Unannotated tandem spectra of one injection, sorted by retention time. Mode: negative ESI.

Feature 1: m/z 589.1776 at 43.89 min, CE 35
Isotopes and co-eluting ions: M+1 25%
168.025 11
239.074 16
301.198 120
371.176 12
389.218 14
399.140 33
413.287 12
415.098 15
417.185 192
433.209 16
467.235 12
493.047 12
527.217 40
529.357 30
540.278 13
541.927 14
545.245 999
553.154 15
559.116 10
570.294 21
571.311 109

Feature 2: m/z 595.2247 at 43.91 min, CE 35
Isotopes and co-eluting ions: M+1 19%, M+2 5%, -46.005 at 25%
270.267 177
271.105 245
299.307 94
301.279 102
413.408 117
417.148 150
419.345 999
431.165 100
433.236 252
451.509 187
455.206 96
461.560 146
463.268 292
471.214 206
473.236 189
489.396 169
505.054 109
507.166 154
521.515 99
533.185 209
534.379 108
535.300 251
549.310 147
551.243 906
553.450 109
575.367 238
577.344 901
586.031 328

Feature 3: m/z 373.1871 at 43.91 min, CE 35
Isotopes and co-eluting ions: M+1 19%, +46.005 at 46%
175.200 587
182.949 152
184.047 168
210.876 999
215.206 965
229.139 169
241.170 453
249.255 171
255.217 235
257.126 315
297.121 320
299.272 270
301.914 238
313.369 385
325.304 168
327.083 353
329.286 800
330.206 152
354.361 152
355.195 422

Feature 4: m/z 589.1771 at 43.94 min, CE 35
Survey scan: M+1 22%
196.978 10
239.185 13
283.347 12
301.042 99
399.326 44
409.196 10
413.377 27
417.255 169
433.179 35
483.222 12
493.168 32
526.963 33
529.395 31
540.263 32
543.246 20
545.213 999
557.140 11
559.307 12
566.643 10
570.330 23
571.209 149

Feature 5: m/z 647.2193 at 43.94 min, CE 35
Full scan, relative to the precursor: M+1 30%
309.138 23
323.217 22
341.142 999
383.169 213
423.211 71
425.150 11
427.266 78
447.270 16
467.237 25
471.218 12
485.184 184
502.601 16
503.457 12
526.779 17
561.284 12
572.195 11
587.346 35
601.332 133
602.262 22
603.326 27
627.825 10
629.137 70

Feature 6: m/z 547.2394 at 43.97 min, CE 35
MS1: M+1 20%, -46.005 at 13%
311.137 46
331.096 16
367.335 12
385.048 12
429.341 12
443.253 10
487.093 58
501.207 13
503.196 999
505.235 54
528.288 16
529.281 51

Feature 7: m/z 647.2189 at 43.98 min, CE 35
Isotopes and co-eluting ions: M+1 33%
271.079 15
309.162 29
323.148 22
341.150 999
383.142 220
423.180 71
425.153 12
427.150 80
433.092 12
441.300 16
447.070 14
467.129 35
484.593 22
485.202 188
502.983 22
504.454 16
505.597 11
555.367 11
556.918 16
561.200 13
572.427 32
584.499 11
587.173 23
601.306 95
602.306 29
603.283 62
628.506 16
629.311 70

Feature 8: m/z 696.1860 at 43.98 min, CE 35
268.041 14
269.060 999
270.073 114
311.088 52
337.082 12
357.330 17
401.187 16
431.233 49
443.206 122
444.281 16
501.267 23
519.360 65
520.331 13
545.162 107
546.206 36
563.192 134
564.270 44
575.124 20
635.323 17
651.228 21
659.328 10
677.382 232
678.386 57

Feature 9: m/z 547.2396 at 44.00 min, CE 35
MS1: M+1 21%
293.062 15
311.036 100
487.255 23
500.273 10
501.097 18
503.168 999
505.221 20
529.199 27

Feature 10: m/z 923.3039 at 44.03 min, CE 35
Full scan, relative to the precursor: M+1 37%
599.216 349
641.273 21
671.221 23
701.281 131
743.313 13
761.311 999

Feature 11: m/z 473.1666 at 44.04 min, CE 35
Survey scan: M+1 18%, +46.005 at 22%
148.974 40
163.942 82
179.112 220
191.086 73
223.165 99
233.096 320
269.112 13
293.129 999
311.246 16
393.422 11
409.052 10
413.189 25
417.327 16
427.143 47
428.930 16
455.286 40

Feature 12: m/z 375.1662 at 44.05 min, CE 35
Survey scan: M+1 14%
145.065 185
152.867 132
169.140 130
172.908 132
179.102 315
181.030 263
201.206 200
203.148 165
216.229 124
222.887 137
241.027 171
277.077 389
287.147 603
315.291 306
319.079 172
321.356 151
325.231 124
326.953 513
329.177 407
331.294 753
332.262 139
333.122 234
343.136 294
344.978 999
347.046 238
357.289 810
358.780 124
361.041 380

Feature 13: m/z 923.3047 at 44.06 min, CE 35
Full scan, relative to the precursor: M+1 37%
599.260 301
641.212 19
671.259 10
701.243 94
743.450 18
761.304 999

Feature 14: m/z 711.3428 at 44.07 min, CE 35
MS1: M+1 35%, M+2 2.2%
373.377 14
447.115 12
481.126 27
491.355 27
507.261 19
515.242 14
516.864 42
517.524 402
525.210 19
533.627 16
535.307 999
548.870 14
549.505 12
553.220 19
567.553 13
595.429 19
631.405 38
649.343 68
651.355 56
663.308 31
665.169 16
666.721 40
667.328 383
674.830 44
675.434 77
681.384 16
692.447 153
693.423 748

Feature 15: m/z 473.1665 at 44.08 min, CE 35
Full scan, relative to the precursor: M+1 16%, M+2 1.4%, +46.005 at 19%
148.924 69
160.880 20
164.010 103
179.059 280
191.056 100
223.074 28
233.087 350
269.237 21
293.125 999
399.192 39
413.181 13
417.186 19
427.154 23
455.220 23

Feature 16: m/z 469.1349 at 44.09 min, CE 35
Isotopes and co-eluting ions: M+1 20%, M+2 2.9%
161.057 63
163.048 25
305.181 36
323.041 11
325.095 999
367.147 122
381.164 13
407.128 21
409.181 13
425.206 40
450.370 16
451.294 20

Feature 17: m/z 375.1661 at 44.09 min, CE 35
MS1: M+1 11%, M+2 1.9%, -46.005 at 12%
165.197 242
171.075 300
185.150 168
203.134 413
213.204 246
217.081 152
245.056 386
287.071 694
301.141 308
303.260 193
307.062 341
311.184 390
313.278 608
314.858 192
317.336 171
321.353 171
326.997 335
329.249 246
332.222 276
334.149 469
337.084 507
338.665 234
339.382 170
345.141 790
347.652 471
357.235 999
360.283 443
361.191 203

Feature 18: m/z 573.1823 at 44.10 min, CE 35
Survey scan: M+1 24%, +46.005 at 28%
176.086 19
191.004 132
206.063 33
217.048 17
221.143 41
232.016 10
235.037 89
247.120 41
250.101 40
265.124 999
409.183 53
417.324 13
427.150 22
485.203 12
513.104 11
529.202 26
537.401 14
541.235 26
554.202 12
555.259 36

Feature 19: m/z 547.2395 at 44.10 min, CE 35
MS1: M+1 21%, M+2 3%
175.067 196
191.080 137
209.179 87
304.270 59
310.677 139
311.323 192
329.130 59
330.378 54
337.150 205
371.199 364
372.329 128
387.235 100
408.277 88
415.200 147
419.253 74
426.314 82
443.233 196
460.303 53
463.138 55
487.124 543
488.363 180
503.360 396
504.304 999
505.393 474
506.510 132
511.221 82
529.358 426
530.192 385

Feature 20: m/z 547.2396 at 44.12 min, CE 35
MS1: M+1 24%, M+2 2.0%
165.025 80
175.048 143
191.103 136
193.040 208
209.144 125
273.172 67
311.107 352
325.157 178
329.276 85
336.962 105
341.292 114
371.182 514
372.397 108
373.263 61
384.919 220
386.456 107
415.205 69
429.302 125
443.218 146
461.425 102
487.174 428
488.326 213
503.163 510
504.250 999
505.130 305
529.278 692
530.307 202
538.235 70

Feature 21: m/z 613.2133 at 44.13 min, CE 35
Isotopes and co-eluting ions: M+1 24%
285.191 23
373.180 23
399.188 411
417.228 456
451.295 22
457.151 10
473.269 25
539.127 383
551.192 69
566.556 14
569.274 999
595.171 254

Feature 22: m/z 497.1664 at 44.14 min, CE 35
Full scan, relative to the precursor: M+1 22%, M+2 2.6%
151.076 16
152.977 27
163.071 999
164.904 12
171.027 113
177.026 74
189.051 227
195.110 116
208.984 13
213.076 57
219.183 77
231.107 48
237.206 64
255.032 16
273.014 123
303.177 44
315.289 38
325.057 139
328.873 21
333.159 529
359.239 32
437.127 16
451.282 17
453.104 55
461.237 13
479.257 649

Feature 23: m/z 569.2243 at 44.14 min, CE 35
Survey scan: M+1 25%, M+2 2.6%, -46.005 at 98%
279.238 85
315.289 62
327.309 72
361.027 206
373.156 147
389.165 141
393.281 129
399.181 469
401.237 70
407.393 111
413.210 91
417.213 409
420.824 68
423.303 96
453.382 185
457.285 173
458.976 101
465.385 123
481.284 466
491.366 82
493.090 113
521.357 116
525.261 579
527.568 106
537.297 94
539.301 205
543.994 113
551.145 999

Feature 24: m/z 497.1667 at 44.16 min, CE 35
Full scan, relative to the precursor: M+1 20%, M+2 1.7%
152.974 23
163.084 999
171.095 101
177.066 83
189.006 198
195.032 109
209.093 17
213.002 37
219.194 54
221.169 15
231.103 57
237.057 73
255.074 16
257.262 11
273.115 132
297.090 11
301.140 12
303.197 57
315.252 57
325.165 100
333.182 681
359.383 10
423.157 12
437.193 38
451.238 24
453.207 26
461.334 15
479.267 580

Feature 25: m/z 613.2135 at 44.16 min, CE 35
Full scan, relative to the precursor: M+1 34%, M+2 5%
373.094 12
399.114 325
417.045 362
437.225 12
451.401 31
473.242 17
539.204 290
545.263 12
551.252 59
567.355 19
569.212 999
595.225 247

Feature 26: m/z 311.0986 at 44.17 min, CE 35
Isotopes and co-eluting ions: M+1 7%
100.979 12
147.068 282
219.000 10
220.994 13
222.929 12
237.290 10
265.153 26
267.117 76
268.220 30
281.340 12
283.140 999
293.174 55
296.254 20
302.074 18

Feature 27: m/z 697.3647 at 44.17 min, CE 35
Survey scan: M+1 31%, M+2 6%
269.140 243
270.165 175
271.220 38
337.266 43
341.322 156
359.354 159
432.324 42
503.366 251
517.319 36
520.365 122
521.417 462
546.205 67
547.141 32
564.171 74
575.292 43
576.218 44
577.157 42
579.458 31
617.501 77
636.319 33
637.353 135
653.308 83
661.302 80
664.307 49
665.357 54
667.587 42
678.538 505
679.334 999

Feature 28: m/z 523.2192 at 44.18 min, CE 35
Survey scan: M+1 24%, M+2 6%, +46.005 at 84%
313.286 11
329.315 51
343.298 58
347.210 81
361.216 999
493.362 21
505.359 15

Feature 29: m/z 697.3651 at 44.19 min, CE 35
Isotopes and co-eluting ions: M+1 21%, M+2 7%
269.022 152
270.169 86
341.240 133
359.360 137
503.388 270
520.376 63
521.461 447
535.431 37
546.122 81
547.130 33
561.551 28
564.348 34
575.145 36
579.445 30
591.218 40
616.648 33
617.475 86
635.264 45
637.331 120
652.218 35
653.202 114
660.316 31
661.298 47
664.225 44
665.277 33
667.396 51
678.512 353
679.389 999

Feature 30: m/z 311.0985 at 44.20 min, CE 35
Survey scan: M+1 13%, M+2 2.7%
101.075 14
139.165 13
145.176 15
147.060 323
162.933 20
221.129 17
249.274 26
267.287 20
268.325 49
269.132 49
279.021 19
283.080 999
293.307 53
296.195 53

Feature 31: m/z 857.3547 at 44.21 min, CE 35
311.007 33
357.267 85
501.406 59
509.403 22
519.324 227
523.324 16
551.201 205
579.290 27
663.383 27
676.505 18
677.451 53
679.479 52
681.348 338
695.127 56
721.325 19
735.290 43
751.394 20
777.440 35
795.131 19
797.253 108
812.683 16
813.418 62
821.432 52
825.135 40
826.970 29
827.648 19
839.314 999
840.150 20

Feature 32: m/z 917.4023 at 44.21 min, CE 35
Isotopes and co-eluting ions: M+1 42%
285.345 377
416.983 665
508.986 259
545.506 241
560.988 436
577.233 304
588.370 463
622.836 166
649.121 300
691.237 253
693.011 545
699.450 302
717.492 216
741.329 785
754.511 607
755.294 166
769.412 166
795.313 631
827.771 316
829.328 999
831.240 414
853.538 289
855.645 195
873.299 965
880.802 680
885.559 195
899.195 704
900.241 372

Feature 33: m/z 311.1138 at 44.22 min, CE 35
102.988 28
146.964 336
180.907 10
191.041 20
207.023 13
213.148 21
219.060 26
250.832 20
256.741 16
263.296 21
267.228 118
269.226 51
275.299 37
283.118 999
284.355 17
293.142 88
295.964 137

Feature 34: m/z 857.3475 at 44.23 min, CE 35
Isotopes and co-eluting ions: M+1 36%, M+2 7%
357.209 48
501.430 41
509.166 20
519.375 203
523.187 19
551.338 172
579.333 23
635.318 27
663.312 19
677.385 93
678.670 19
679.437 54
680.414 26
681.418 282
695.423 49
735.238 47
777.670 41
795.342 60
797.342 83
807.289 22
812.733 23
813.497 44
821.393 59
825.339 20
827.363 77
838.403 48
839.366 999
840.640 24

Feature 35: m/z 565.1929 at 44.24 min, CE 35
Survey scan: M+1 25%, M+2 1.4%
223.144 26
227.201 12
229.025 16
269.176 47
269.962 20
271.219 38
311.128 19
327.075 559
337.137 20
339.178 999
343.279 17
355.323 11
357.047 168
361.204 11
389.229 19
403.102 20
432.244 12
445.163 15
449.134 12
477.220 14
505.126 98
518.586 41
519.295 15
520.334 15
523.166 14
546.701 37
547.394 48

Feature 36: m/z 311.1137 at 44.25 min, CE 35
101.057 21
112.850 14
147.033 323
148.943 16
190.994 29
195.083 18
198.947 14
208.027 15
223.005 13
231.261 18
236.989 41
239.269 49
266.954 65
268.205 11
279.329 17
283.159 999
293.167 103
294.137 24
296.220 74

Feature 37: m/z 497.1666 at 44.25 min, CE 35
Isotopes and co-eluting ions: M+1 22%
163.081 999
164.077 428
171.034 135
172.039 32
176.993 114
178.070 68
189.049 240
190.070 87
195.186 89
196.016 31
213.057 58
214.101 25
220.090 30
231.035 53
236.930 65
238.205 25
273.180 125
274.168 72
315.174 49
316.148 36
325.204 46
326.201 41
333.151 523
334.224 451
437.237 23
438.189 39
479.151 203
480.213 883

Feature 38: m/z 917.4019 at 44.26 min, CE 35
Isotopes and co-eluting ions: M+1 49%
347.236 75
562.996 185
564.802 131
593.128 231
607.299 42
609.009 138
662.925 64
692.518 120
717.554 86
729.414 58
741.320 999
747.574 89
755.154 229
769.479 125
805.145 86
827.704 225
829.384 124
837.209 80
837.817 282
855.547 64
873.055 148
873.658 64
881.371 102
889.503 160
899.435 75

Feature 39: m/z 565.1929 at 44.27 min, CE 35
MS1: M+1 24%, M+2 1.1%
268.975 11
270.057 17
271.089 15
327.157 631
339.165 999
355.164 12
356.166 58
356.828 211
403.250 36
505.172 46
518.386 59
519.338 33
521.220 16
547.375 40

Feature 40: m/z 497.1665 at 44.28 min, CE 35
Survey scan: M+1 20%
151.091 29
163.008 999
164.029 437
170.966 141
172.019 42
177.028 86
178.063 59
189.112 247
190.126 88
194.983 128
196.087 72
213.098 46
214.160 32
219.180 70
220.168 24
231.186 55
237.036 104
238.092 51
273.068 165
274.125 72
303.248 25
315.276 45
325.135 82
326.168 59
333.158 627
334.249 410
479.259 376
480.292 774

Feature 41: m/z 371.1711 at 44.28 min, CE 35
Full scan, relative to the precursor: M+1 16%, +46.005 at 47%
136.993 12
147.016 17
149.009 11
153.128 12
179.053 15
194.174 131
209.079 999
235.070 20
241.189 32
246.100 20
251.088 18
255.292 31
285.239 13
293.247 17
309.299 14
326.986 28
341.314 17
342.007 14
343.250 24
353.278 32

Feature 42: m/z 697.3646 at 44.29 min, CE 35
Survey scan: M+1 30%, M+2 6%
341.354 83
342.360 24
359.301 130
455.327 12
485.382 13
503.293 236
504.379 71
521.335 352
522.363 107
561.306 27
579.444 20
617.380 62
618.444 20
635.335 21
637.257 91
638.327 43
653.526 16
661.300 36
662.376 26
667.400 28
679.332 999
680.350 313

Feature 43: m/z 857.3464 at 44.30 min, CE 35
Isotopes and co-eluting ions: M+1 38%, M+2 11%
357.331 105
489.311 51
501.395 55
519.352 187
520.404 117
523.354 40
551.369 89
552.389 44
579.349 99
580.296 67
663.391 79
679.387 110
681.383 496
682.332 227
695.357 74
696.311 50
736.161 75
772.412 41
795.539 53
798.238 43
810.406 45
814.243 113
822.470 46
827.460 55
828.424 61
839.352 999
840.349 701
841.475 78

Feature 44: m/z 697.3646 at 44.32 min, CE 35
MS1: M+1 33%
337.190 10
341.298 83
359.316 117
360.392 40
491.410 16
503.311 203
504.326 68
511.230 13
521.359 316
522.377 116
561.474 39
579.428 17
580.435 11
591.398 16
617.415 51
618.429 17
635.391 18
637.306 97
638.404 24
661.296 49
662.507 10
667.428 24
668.492 21
679.329 999
680.442 299

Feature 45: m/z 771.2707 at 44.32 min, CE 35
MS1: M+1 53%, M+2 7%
257.097 175
433.264 140
465.552 146
545.151 121
563.239 107
581.231 113
595.330 511
608.811 294
609.569 202
617.416 185
627.569 221
631.251 113
633.218 209
639.365 149
649.203 547
653.241 202
663.056 283
679.168 139
681.197 284
683.120 343
685.784 124
698.896 248
709.232 353
727.355 999
735.473 333
741.248 236
753.229 929
755.225 105

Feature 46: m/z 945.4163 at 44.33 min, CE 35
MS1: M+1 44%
343.119 20
373.205 20
456.444 13
519.395 22
585.384 20
603.188 51
633.196 27
651.662 28
677.742 15
697.596 52
701.476 47
751.357 28
765.553 77
769.288 45
783.000 31
787.582 15
795.160 29
813.448 109
825.547 20
847.262 27
855.028 45
883.076 44
896.751 43
901.421 999
903.111 12
927.253 180

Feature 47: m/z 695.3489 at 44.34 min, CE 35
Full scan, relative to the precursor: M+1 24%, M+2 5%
269.064 224
357.221 13
371.166 12
431.248 54
443.152 15
453.188 78
501.332 22
509.347 64
515.226 17
519.365 154
533.350 15
545.218 100
563.191 36
575.164 21
615.504 18
635.196 64
645.288 18
651.159 134
659.322 74
663.250 116
665.337 52
677.340 999

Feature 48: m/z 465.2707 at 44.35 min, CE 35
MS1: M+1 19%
285.291 275
301.292 15
303.241 999
317.230 16
327.190 37
333.241 20
345.266 15
447.310 412

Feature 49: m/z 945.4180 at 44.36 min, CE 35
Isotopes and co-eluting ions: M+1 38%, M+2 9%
417.289 40
428.905 48
431.184 13
483.432 27
533.949 59
559.169 13
579.466 11
591.379 37
595.007 66
607.654 23
617.273 26
625.602 79
655.523 29
657.309 78
739.466 51
747.267 14
764.293 25
765.379 34
768.933 65
783.483 57
787.500 15
813.639 187
883.239 24
887.041 58
899.131 13
901.447 999
909.454 23
927.206 105

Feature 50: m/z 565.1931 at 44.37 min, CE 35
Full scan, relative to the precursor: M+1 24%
223.096 61
229.223 31
271.228 78
325.241 31
327.155 660
328.198 366
339.137 999
340.238 672
356.796 427
357.918 137
361.251 56
362.231 53
403.244 68
404.211 29
449.166 57
477.317 30
503.281 66
505.346 59
506.132 69
518.463 86
519.409 108
521.210 30
522.234 52
523.379 71
524.357 50
546.779 32
547.514 164
548.349 80

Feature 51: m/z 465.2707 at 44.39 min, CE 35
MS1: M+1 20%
285.280 283
301.255 13
303.234 999
317.254 15
327.231 35
333.256 14
345.233 19
447.288 357

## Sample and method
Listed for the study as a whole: Petroselinum crispum, blank sample
Mass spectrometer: LTQ-FT (Thermo Fisher Scientific)
Sample: treatment: greenhouse grown, 15N labeled; tissue: shoot; organism: Petroselinum crispum; cultivar: Paramount
Title: LC-MS analysis of parsley
